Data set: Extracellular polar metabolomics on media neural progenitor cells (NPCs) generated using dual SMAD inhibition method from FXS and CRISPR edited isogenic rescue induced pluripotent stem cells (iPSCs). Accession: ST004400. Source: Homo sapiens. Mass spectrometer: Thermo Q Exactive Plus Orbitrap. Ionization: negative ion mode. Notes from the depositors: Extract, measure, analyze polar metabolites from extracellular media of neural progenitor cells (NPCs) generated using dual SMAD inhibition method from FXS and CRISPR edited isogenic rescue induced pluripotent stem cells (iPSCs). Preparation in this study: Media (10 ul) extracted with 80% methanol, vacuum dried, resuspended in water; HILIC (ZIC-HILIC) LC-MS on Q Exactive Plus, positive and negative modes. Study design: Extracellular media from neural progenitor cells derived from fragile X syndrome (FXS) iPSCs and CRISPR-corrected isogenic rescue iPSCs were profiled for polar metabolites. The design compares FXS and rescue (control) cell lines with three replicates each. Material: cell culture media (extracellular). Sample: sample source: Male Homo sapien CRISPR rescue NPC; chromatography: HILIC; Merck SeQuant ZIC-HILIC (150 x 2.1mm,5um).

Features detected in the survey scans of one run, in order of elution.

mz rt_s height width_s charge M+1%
166.061 644 2.1e5 9 - -
120.019 644 2.1e5 7 - -
173.082 644 2.1e5 10 - -
135.055 644 2.1e5 10 - -
108.055 644 2.0e5 46 - -
188.057 644 2.0e5 10 - -
191.057 644 1.9e5 7 - -
225.089 644 1.9e5 3 1 3
201.077 644 1.9e5 12 - -
96.055 644 1.9e5 7 - -
228.089 644 1.9e5 3 1 4
134.071 644 1.8e5 10 - -
161.082 644 1.7e5 9 - -
174.066 644 1.7e5 7 - -
178.061 644 1.6e5 7 - -
111.055 644 1.6e5 7 - -
158.035 644 1.6e5 7 - -
138.030 644 1.6e5 10 - -
118.003 644 1.6e5 6 - -
135.067 644 1.5e5 9 - -
200.057 644 1.5e5 7 - -
212.094 644 1.5e5 7 - -
199.062 644 1.4e5 9 - -
140.045 644 1.4e5 7 - -
176.046 644 1.4e5 12 - -
418.908 644 1.3e5 3 1 19
165.077 644 1.3e5 7 - -
169.051 644 1.3e5 6 - -
119.060 644 1.3e5 9 - -
203.093 644 1.3e5 9 - -
162.077 644 1.2e5 10 - -
142.040 644 1.2e5 6 - -
204.088 644 1.2e5 9 - -
76.003 644 1.2e5 7 - -
149.035 644 1.2e5 6 - -
98.035 644 1.2e5 4 - -
156.056 644 1.2e5 9 - -
196.062 644 1.2e5 33 - -
199.073 644 1.1e5 7 - -
185.046 644 1.1e5 6 - -
411.090 644 1.1e5 10 1 18
203.056 644 1.0e5 19 - -
162.030 644 1.0e5 6 - -
211.073 644 1.0e5 37 - -
229.084 644 1.0e5 5 - -
212.057 644 9.3e4 7 - -
213.078 644 9.3e4 10 - -
165.066 644 9.2e4 43 - -
158.071 644 9.0e4 9 - -
172.051 644 9.0e4 7 - -
153.030 644 9.0e4 22 - -
217.072 644 9.0e4 7 - -
123.030 644 9.0e4 6 - -
137.046 644 8.9e4 7 - -
223.073 644 8.6e4 4 - -
215.093 644 8.0e4 7 - -
126.019 644 7.9e4 19 - -
178.072 644 7.9e4 10 - -
126.030 644 7.9e4 6 - -
167.057 644 7.8e4 19 - -
257.116 644 7.4e4 4 - -
117.045 644 7.3e4 10 - -
94.970 644 7.0e4 6 - -
115.050 644 6.7e4 13 - -
227.068 644 6.4e4 6 - -
182.046 644 6.3e4 10 - -
370.881 644 6.3e4 6 - -
271.095 644 6.1e4 4 - -
238.084 644 5.5e4 4 - -
222.078 644 5.5e4 4 - -
231.100 644 5.4e4 4 - -
562.858 644 2.8e5 3 1 30
288.950 644 2.1e5 10 - -
340.931 644 1.9e5 5 1 14
388.892 644 1.6e5 5 1 16
466.869 644 1.5e5 5 1 23
485.134 644 1.1e5 6 - -
499.150 644 1.0e5 5 1 27
544.847 644 1.0e5 6 1 28
474.843 644 9.2e4 6 1 32
396.866 644 9.0e4 5 - -
640.835 644 8.6e4 4 1 41
297.153 645 3.5e5 17 1 20
174.946 645 2.9e5 10 - -
142.980 645 2.4e5 7 - -
336.899 645 2.0e5 4 1 16
326.188 645 1.7e5 9 1 8
234.914 645 1.5e5 4 - -
312.172 645 1.5e5 9 1 11
172.969 645 1.2e5 24 - -
252.924 645 1.1e5 4 - -
109.941 645 1.1e5 6 - -
262.953 645 1.0e5 4 - -
366.927 645 7.4e4 9 - -
123.901 645 6.7e4 10 - -
94.987 645 6.4e4 14 - -
332.969 646 6.7e5 7 - -
410.946 646 3.7e5 3 1 12
426.880 646 2.6e5 5 1 20
248.080 646 1.4e5 6 2 22
488.924 646 6.9e4 4 - -
276.018 646 5.8e4 6 - -
271.925 647 1.3e5 6 - -
408.870 647 1.2e5 4 1 29
272.922 647 9.7e4 6 - -
260.873 647 6.9e4 5 - -
79.956 648 4.7e5 6 - -
94.976 648 1.9e5 14 - -
103.002 648 1.3e5 12 - -
96.953 648 1.3e5 6 - -
308.048 648 7.4e4 16 - -
96.955 650 6.9e5 4 - -
96.989 650 2.8e5 4 - -
156.926 650 2.7e5 6 - -
96.951 650 2.0e5 12 - -
96.969 650 1.8e5 6 - -
140.965 650 9.3e4 10 - -
139.039 650 8.2e4 14 - -
75.007 651 6.4e5 10 - -
196.975 651 2.2e5 9 - -
195.926 651 1.7e5 10 - -
185.111 651 8.4e4 24 - -
78.973 651 7.4e4 40 - -
450.791 651 6.6e4 10 - -
177.932 651 6.4e4 7 - -
130.086 653 6.8e5 22 - -
93.033 653 5.9e5 45 - -
133.050 653 5.9e5 7 - -
118.941 653 3.8e5 16 - -
236.883 653 3.6e5 7 - -
336.859 653 3.2e5 10 1 2
176.941 653 3.1e5 12 - -
314.862 653 2.7e5 10 - -
352.959 653 2.3e5 10 - -
176.916 653 2.2e5 10 - -
196.931 653 2.2e5 9 - -
330.842 653 1.7e5 9 - -
211.073 653 1.2e5 6 - -
136.039 653 9.4e4 49 - -
434.813 653 9.2e4 9 1 14
456.808 653 9.2e4 11 - -
136.939 653 9.1e4 13 - -
204.088 653 8.3e4 6 - -
132.038 653 8.1e4 13 - -
238.879 653 7.3e4 12 - -
138.019 653 7.1e4 9 - -
100.959 653 6.4e4 7 - -
336.847 653 6.2e4 12 1 10
158.126 653 5.9e4 14 - -
232.874 653 5.6e4 13 - -
241.121 653 5.6e4 4 - -
156.926 654 3.1e5 6 - -
254.894 654 3.0e5 7 - -
218.905 654 1.3e5 13 - -
218.944 654 1.1e5 12 - -
152.917 654 1.1e5 14 - -
259.839 654 8.0e4 9 - -
103.998 654 7.0e4 45 - -
374.899 654 6.2e4 13 1 12
126.018 654 5.8e4 10 - -
96.956 656 5.7e5 6 - -
124.039 656 4.8e5 65 - -
78.965 656 4.0e5 58 - -
92.974 656 7.3e4 14 - -
356.889 656 6.7e4 13 1 15
251.105 656 5.9e4 10 - -
96.962 657 6.7e5 10 - -
253.914 657 5.8e5 14 1 22
96.989 657 2.8e5 7 - -
96.963 657 2.7e5 14 - -
272.922 657 1.3e5 6 - -
254.911 658 5.6e5 14 - -
238.891 658 1.4e5 8 - -
334.864 658 7.8e4 9 1 12
120.995 658 7.3e4 30 - -
163.050 658 7.0e4 10 - -
452.877 658 6.5e4 16 1 23
333.972 658 6.3e4 6 - -
133.991 658 6.1e4 7 - -
185.154 658 6.0e4 17 - -
204.981 658 5.9e4 7 - -
97.181 658 5.8e4 6 - -
330.892 659 4.7e5 6 1 15
408.870 659 1.3e5 5 1 18
297.153 660 3.5e5 18 1 19
174.946 660 3.1e5 14 - -
426.880 660 3.0e5 4 1 22
78.958 660 2.8e5 85 - -
336.899 660 2.7e5 5 1 22
410.946 660 2.2e5 4 - -
234.914 660 2.0e5 6 - -
248.080 660 1.6e5 7 2 22
139.937 660 1.3e5 7 - -
312.893 660 1.0e5 9 - -
274.897 660 9.5e4 10 - -
173.008 660 7.3e4 14 - -
236.912 660 6.7e4 10 - -
314.889 660 6.2e4 10 - -
277.184 660 5.8e4 9 - -
339.200 660 3.5e5 26 1 21
